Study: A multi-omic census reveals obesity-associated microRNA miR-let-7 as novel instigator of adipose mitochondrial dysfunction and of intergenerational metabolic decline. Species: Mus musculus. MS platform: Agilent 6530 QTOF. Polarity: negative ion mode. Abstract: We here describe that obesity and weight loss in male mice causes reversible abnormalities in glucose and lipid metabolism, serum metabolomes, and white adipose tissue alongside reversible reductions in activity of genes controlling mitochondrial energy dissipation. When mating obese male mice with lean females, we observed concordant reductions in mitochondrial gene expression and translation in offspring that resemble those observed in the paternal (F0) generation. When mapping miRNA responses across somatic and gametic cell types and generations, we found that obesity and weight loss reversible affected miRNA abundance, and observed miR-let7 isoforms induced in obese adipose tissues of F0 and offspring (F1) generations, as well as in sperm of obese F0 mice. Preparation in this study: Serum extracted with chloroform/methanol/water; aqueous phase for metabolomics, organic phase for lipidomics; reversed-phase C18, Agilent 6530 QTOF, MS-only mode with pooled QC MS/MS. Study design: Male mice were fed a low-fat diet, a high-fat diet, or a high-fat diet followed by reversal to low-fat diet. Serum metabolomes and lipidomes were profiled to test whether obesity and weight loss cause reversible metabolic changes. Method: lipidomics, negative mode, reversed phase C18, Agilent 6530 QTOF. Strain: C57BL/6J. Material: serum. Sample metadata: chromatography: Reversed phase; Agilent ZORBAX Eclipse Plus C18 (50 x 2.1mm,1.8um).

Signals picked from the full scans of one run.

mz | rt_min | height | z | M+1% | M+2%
874.562 | 4.55 | 1.4e3 | 1 | 54 | -
411.349 | 4.55 | 1.2e3 | - | - | -
812.544 | 4.56 | 3.1e3 | 1 | 60 | -
373.012 | 4.56 | 2.1e3 | - | - | -
283.036 | 4.56 | 1.6e3 | - | - | -
1089.592 | 4.56 | 1.6e3 | 1 | 66 | -
335.036 | 4.56 | 1.5e3 | - | - | -
203.029 | 4.56 | 1.4e3 | - | - | -
1165.576 | 4.56 | 1.2e3 | 1 | 71 | -
202.034 | 4.56 | 1.1e3 | - | - | -
89.026 | 4.57 | 3.2e3 | - | - | -
1007.589 | 4.57 | 2.8e3 | 1 | 56 | 23
1001.572 | 4.57 | 2.0e3 | 1 | 60 | 26
269.090 | 4.57 | 1.8e3 | - | - | -
340.126 | 4.57 | 1.8e3 | - | - | -
209.006 | 4.57 | 1.6e3 | - | - | -
1083.575 | 4.57 | 1.6e3 | 1 | 69 | -
171.134 | 4.57 | 1.2e3 | - | - | -
482.152 | 4.57 | 1.2e3 | - | - | -
288.016 | 4.57 | 1.1e3 | - | - | -
417.037 | 4.57 | 1.1e3 | - | - | -
687.544 | 4.58 | 3.2e3 | 1 | 45 | -
919.570 | 4.58 | 2.6e3 | - | - | -
151.001 | 4.58 | 1.8e3 | - | - | -
171.096 | 4.58 | 1.6e3 | - | - | -
365.035 | 4.58 | 1.2e3 | - | - | -
737.537 | 4.59 | 2.5e3 | 1 | 65 | 63
375.179 | 4.59 | 2.1e3 | - | - | -
860.589 | 4.60 | 1.9e3 | - | - | -
1025.553 | 4.60 | 1.6e3 | 1 | 69 | -
873.545 | 4.61 | 2.3e3 | 1 | 68 | -
269.248 | 4.61 | 1.8e3 | - | - | -
1330.065 | 4.61 | 1.7e3 | 1 | 79 | -
401.139 | 4.61 | 1.7e3 | - | - | -
867.503 | 4.61 | 1.2e3 | - | - | -
221.005 | 4.61 | 1.1e3 | - | - | -
461.363 | 4.61 | 1.9e3 | 1 | 34 | -
555.440 | 4.61 | 1.7e3 | - | - | -
684.538 | 4.61 | 1.6e3 | - | - | -
1256.006 | 4.62 | 1.6e3 | 1 | 97 | 90
300.010 | 4.62 | 1.1e3 | - | - | -
798.538 | 4.63 | 1.7e3 | 1 | 54 | -
1132.560 | 4.64 | 2.3e3 | - | - | -
481.389 | 4.64 | 1.8e3 | 1 | 51 | -
849.553 | 4.64 | 1.3e3 | - | - | -
776.581 | 4.65 | 1.5e3 | - | - | -
454.119 | 4.66 | 2.4e3 | - | - | -
1021.526 | 4.66 | 1.9e3 | 1 | 56 | -
1148.526 | 4.66 | 1.7e3 | 1 | 49 | -
806.596 | 4.67 | 1.8e3 | 1 | 40 | -
997.561 | 4.67 | 1.7e3 | 1 | 58 | 34
983.527 | 4.67 | 1.4e3 | 1 | 71 | -
718.560 | 4.67 | 1.3e3 | - | - | -
779.561 | 4.67 | 1.2e3 | 1 | 59 | -
850.562 | 4.67 | 1.2e3 | - | - | -
599.319 | 4.67 | 1.1e3 | - | - | -
1147.525 | 4.68 | 2.6e3 | - | - | -
1051.563 | 4.68 | 1.6e3 | 1 | 43 | -
630.720 | 4.68 | 1.1e3 | - | - | -
752.537 | 4.70 | 2.9e3 | 1 | 44 | -
777.555 | 4.70 | 2.1e3 | - | - | -
1213.561 | 4.70 | 1.6e3 | 1 | 59 | -
764.543 | 4.71 | 2.5e3 | - | - | -
793.527 | 4.71 | 1.4e3 | 1 | 52 | -
367.358 | 4.71 | 1.3e3 | - | - | -
740.525 | 4.71 | 1.2e3 | 1 | 64 | -
873.551 | 4.71 | 2.0e3 | 1 | 77 | -
411.354 | 4.71 | 1.1e3 | - | - | -
778.549 | 4.72 | 1.1e3 | - | - | -
972.557 | 4.72 | 1.1e3 | 1 | 85 | -
796.554 | 4.73 | 2.6e3 | 1 | 53 | -
256.237 | 4.74 | 3.1e3 | - | - | -
978.570 | 4.74 | 2.4e3 | 1 | 62 | -
856.574 | 4.74 | 1.6e3 | - | - | -
267.233 | 4.74 | 1.3e3 | - | - | -
945.562 | 4.74 | 1.2e3 | - | - | -
288.018 | 4.74 | 1.1e3 | - | - | -
499.173 | 4.75 | 2.6e3 | - | - | -
241.220 | 4.75 | 2.0e3 | - | - | -
1060.573 | 4.75 | 1.2e3 | - | - | -
224.031 | 4.76 | 2.6e3 | - | - | -
917.605 | 4.76 | 2.4e3 | - | - | -
241.217 | 4.76 | 2.3e3 | - | - | -
254.221 | 4.76 | 1.3e3 | - | - | -
951.578 | 4.76 | 1.2e3 | - | - | -
659.513 | 4.76 | 2.3e3 | 1 | 48 | -
857.564 | 4.76 | 1.2e3 | 1 | 67 | -
591.393 | 4.76 | 1.1e3 | - | - | -
397.333 | 4.76 | 1.1e3 | - | - | -
625.481 | 4.76 | 1.1e3 | - | - | -
430.158 | 4.77 | 2.9e3 | - | - | -
130.945 | 4.77 | 1.8e3 | - | - | -
431.173 | 4.77 | 1.7e3 | - | - | -
249.150 | 4.77 | 1.3e3 | - | - | -
280.107 | 4.77 | 1.3e3 | - | - | -
446.374 | 4.77 | 1.1e3 | - | - | -
386.129 | 4.77 | 1.1e3 | - | - | -
615.356 | 4.77 | 1.1e3 | - | - | -
423.139 | 4.78 | 2.8e3 | - | - | -
161.047 | 4.78 | 2.4e3 | - | - | -
